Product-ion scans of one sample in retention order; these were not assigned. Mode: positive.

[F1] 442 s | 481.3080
strong (>30%): 283.263 481.308
medium (5-30%): 89.061 95.088 133.082 134.087 177.117 284.269 408.263 479.344

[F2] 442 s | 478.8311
strong (>30%): 283.262
medium (5-30%): 95.085 96.088 111.079 165.071 221.144 284.270 361.315 420.251 477.326

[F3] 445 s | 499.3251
strong (>30%): 499.326
medium (5-30%): 133.087 137.131 163.148 261.258 262.265 283.265 381.293 496.822 497.330

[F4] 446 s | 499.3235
strong (>30%): 499.324
weak (<5%): 139.151 261.249 283.271 321.280 326.200 370.244 381.291 496.333 497.339

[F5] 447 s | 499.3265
strong (>30%): 499.322
medium (5-30%): 89.061 131.067 133.087 137.133 497.359
weak (<5%): 316.247 378.308 420.304 496.308

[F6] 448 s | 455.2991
strong (>30%): 455.294
medium (5-30%): 283.265 313.279 442.749
weak (<5%): 147.116 165.030 187.099 393.334 406.353 453.340

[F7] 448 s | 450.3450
strong (>30%): 255.230
medium (5-30%): 98.984 109.099 122.150 245.230 256.257 282.151 283.262 387.337 450.350

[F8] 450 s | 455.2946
strong (>30%): 455.300
medium (5-30%): 111.114 133.083 165.092 187.133 197.095 208.126 215.107 453.326 453.356

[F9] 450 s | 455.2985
strong (>30%): 455.300
medium (5-30%): 146.090 165.899 199.111 227.084 276.161 298.158 333.268 408.957 453.393

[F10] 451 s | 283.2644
strong (>30%): 283.266
medium (5-30%): 81.070 156.139 242.224 242.263 266.253 281.285
weak (<5%): 95.083

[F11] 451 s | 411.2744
strong (>30%): 411.269
medium (5-30%): 135.111 159.107 160.122 175.145 302.303 338.348 342.219 379.282 409.289

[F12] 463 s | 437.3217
strong (>30%): 98.983 437.325
medium (5-30%): 81.070 280.234
weak (<5%): 110.112 123.121 288.031 421.371 435.209 435.353

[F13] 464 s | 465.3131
strong (>30%): 465.318
medium (5-30%): 126.021 163.147 165.092 239.146 345.277 405.294 406.301 463.312 463.380

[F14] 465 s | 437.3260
strong (>30%): 437.324
medium (5-30%): 98.984
weak (<5%): 124.124 133.082 137.130 140.114 176.151 186.023 354.802 419.378

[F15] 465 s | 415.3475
strong (>30%): 309.277
medium (5-30%): 98.097 133.098 152.078 177.093 191.101 235.235 273.224 297.240 399.328

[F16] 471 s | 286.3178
strong (>30%): 137.129 168.150 171.013 231.064 239.169 284.298 284.340
medium (5-30%): 241.975

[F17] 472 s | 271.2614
strong (>30%): 99.068 102.091 129.100 135.122 151.150 201.183 214.068 269.261 271.258

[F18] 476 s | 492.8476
strong (>30%): 89.061 311.294
medium (5-30%): 133.087 169.110 227.984 249.255 267.278 314.198 317.207 477.406

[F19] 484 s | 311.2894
strong (>30%): 311.293
medium (5-30%): 83.083 83.987 123.046 127.049 308.837 309.306
weak (<5%): 194.098 200.032 270.275

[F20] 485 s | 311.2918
strong (>30%): 311.292
medium (5-30%): 270.280 309.309
weak (<5%): 97.100 114.125 122.953 217.748 240.242 253.089 290.691

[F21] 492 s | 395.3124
strong (>30%): 395.308
medium (5-30%): 121.097 191.137 337.329 351.727 357.294 361.294 375.002 393.210 393.287

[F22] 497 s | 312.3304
strong (>30%): 312.328
medium (5-30%): 91.054 102.091 129.053
weak (<5%): 81.073 195.115 200.147 201.162 270.280 271.294

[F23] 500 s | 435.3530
strong (>30%): 98.985
medium (5-30%): 140.150 194.994 197.011 213.007 233.228 311.283 402.349 433.296 433.375

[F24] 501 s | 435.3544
strong (>30%): 98.983
medium (5-30%): 81.072 116.993 177.975 212.998 251.164 267.184 281.109 433.300 433.422

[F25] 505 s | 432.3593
strong (>30%): 98.984 191.107 432.359
medium (5-30%): 109.100 110.104 116.998 151.075 152.082 164.083 189.092

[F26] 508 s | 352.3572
strong (>30%): 352.354
medium (5-30%): 82.066 100.073 243.212 249.138 335.293 350.090 350.186

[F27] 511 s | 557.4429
strong (>30%): 557.441
medium (5-30%): 555.388
weak (<5%): 127.109 163.143 176.153 279.235 363.328 539.451 541.466 543.483

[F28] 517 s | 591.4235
strong (>30%): 591.423
medium (5-30%): 227.210 277.220 310.311 311.304 459.379 573.442 575.468 589.392 589.444

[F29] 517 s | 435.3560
strong (>30%): 98.984
medium (5-30%): 194.995 213.019 247.012 265.215 267.171 283.272 417.351 433.308
weak (<5%): 116.994

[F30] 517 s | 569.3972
strong (>30%): 88.058 115.112 131.084 135.116 159.117 164.151 199.131 311.297 441.334 567.423

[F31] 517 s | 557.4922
strong (>30%): 95.088 123.115 159.118 173.130 263.233 277.212 279.229 539.441 555.395 555.429

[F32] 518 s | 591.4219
strong (>30%): 117.093 279.233 310.318 339.325 340.328 588.382 588.890 589.386 591.423
medium (5-30%): 571.430

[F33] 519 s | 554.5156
strong (>30%): 87.044 135.116 279.236 282.278 296.256 316.256 535.473 536.499 537.521 554.507

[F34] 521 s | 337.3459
strong (>30%): 337.343
medium (5-30%): 114.095 123.117 184.159 195.112 235.209 319.289 321.259 321.316 335.169

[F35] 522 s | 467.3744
strong (>30%): 467.375
medium (5-30%): 93.073 133.084 133.100 141.054 177.163 328.110 420.245 447.402 465.155

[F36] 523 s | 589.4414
strong (>30%): 115.112 117.090 199.169 227.198 233.174
medium (5-30%): 173.155 175.133 228.206 587.423 587.458

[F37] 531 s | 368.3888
strong (>30%): 368.392
medium (5-30%): 151.097 159.123 173.173 228.199 250.972 256.257 327.347 366.377
weak (<5%): 247.902

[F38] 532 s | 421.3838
strong (>30%): 421.378
medium (5-30%): 109.102 121.104 123.113 149.138 163.149 187.148 231.212 379.328 419.349

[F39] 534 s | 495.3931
strong (>30%): 98.984
medium (5-30%): 116.994 253.184 267.172 435.352 436.366
weak (<5%): 173.025 187.036 370.236 481.364

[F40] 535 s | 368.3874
strong (>30%): 368.392
medium (5-30%): 145.142 285.023 366.387
weak (<5%): 111.118 134.160 144.136 163.108 339.043 355.073

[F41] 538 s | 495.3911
strong (>30%): 98.985
medium (5-30%): 116.994 267.178 435.358 436.353 457.347 478.462 493.231
weak (<5%): 97.104 493.543

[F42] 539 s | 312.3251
strong (>30%): 312.328
medium (5-30%): 81.072 97.099 100.081 142.121 163.145 270.274 291.251 293.286 294.317

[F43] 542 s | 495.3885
strong (>30%): 98.984
medium (5-30%): 116.994 157.124 267.169 435.365 436.358
weak (<5%): 210.186 268.179 316.180 457.337

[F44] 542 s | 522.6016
strong (>30%): 522.600
weak (<5%): 140.149 145.102 223.065 243.249 270.255 280.274 305.244 481.079 520.572

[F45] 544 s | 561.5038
strong (>30%): 282.279 310.311 559.470
medium (5-30%): 281.296 299.308 309.327 327.335 541.474 542.489 559.390

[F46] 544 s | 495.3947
strong (>30%): 98.984
medium (5-30%): 113.119 116.996 175.150 267.173 282.280 433.435 435.355 463.318 493.535

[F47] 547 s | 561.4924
strong (>30%): 282.278 310.310 559.383 559.473 561.486
medium (5-30%): 124.089 299.301 311.318 327.337 558.454

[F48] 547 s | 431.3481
strong (>30%): 98.984 431.352
medium (5-30%): 95.085 116.995 163.113 165.093 414.304 429.330 429.374
weak (<5%): 329.187

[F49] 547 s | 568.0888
strong (>30%): 282.279 310.310 565.566 566.571
medium (5-30%): 175.135 281.295 283.283 299.305 311.314 327.341

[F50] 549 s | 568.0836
strong (>30%): 282.280 310.311 565.566 566.571
medium (5-30%): 281.299 283.280 299.305 309.328 311.311 327.337

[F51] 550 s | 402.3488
strong (>30%): 402.346
medium (5-30%): 137.058 138.067 177.091
weak (<5%): 126.142 136.050 163.076 169.080 400.280 400.370

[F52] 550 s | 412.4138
strong (>30%): 412.419
medium (5-30%): 83.009 86.975 119.084 151.074 159.117 175.144 215.178 321.251 410.472

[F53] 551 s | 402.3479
strong (>30%): 137.058 402.350
medium (5-30%): 136.052 138.067 150.066 163.075 177.091 178.099 400.265 400.369

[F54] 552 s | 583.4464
strong (>30%): 581.440
medium (5-30%): 583.450
weak (<5%): 117.090 157.121 175.134 281.244 299.261 562.502 580.529 581.321

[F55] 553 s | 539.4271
strong (>30%): 281.296 282.281 299.310 537.537 539.427
medium (5-30%): 87.036 115.075 283.275 355.071 536.613

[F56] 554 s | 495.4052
strong (>30%): 98.984 267.170 435.364
medium (5-30%): 116.993 187.036 436.349 436.375 453.335 454.329 457.334

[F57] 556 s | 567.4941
strong (>30%): 282.278 310.310 311.313 565.569
medium (5-30%): 281.295 283.284 299.305 309.327 327.335 567.494

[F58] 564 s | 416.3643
strong (>30%): 151.075 416.364
medium (5-30%): 150.066 152.082 177.090 191.105
weak (<5%): 85.108 122.075 205.123 414.289

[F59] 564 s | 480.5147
strong (>30%): 480.518
medium (5-30%): 98.985 155.097 256.265 465.374
weak (<5%): 103.066 197.190 228.227 269.188 285.293

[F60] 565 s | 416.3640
strong (>30%): 151.075 416.365
medium (5-30%): 150.067 152.079 177.092 191.107
weak (<5%): 122.073 123.080 135.080 205.122

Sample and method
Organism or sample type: Homo sapiens
Acquired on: maXis impact HD
Material: stool (fecal swab)
Extract: 90% ethanol-water
Method: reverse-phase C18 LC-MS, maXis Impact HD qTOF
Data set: American Gut Phase 1 - Metabolomics
Keywords: human, stool, fecal, metabolome
Accession: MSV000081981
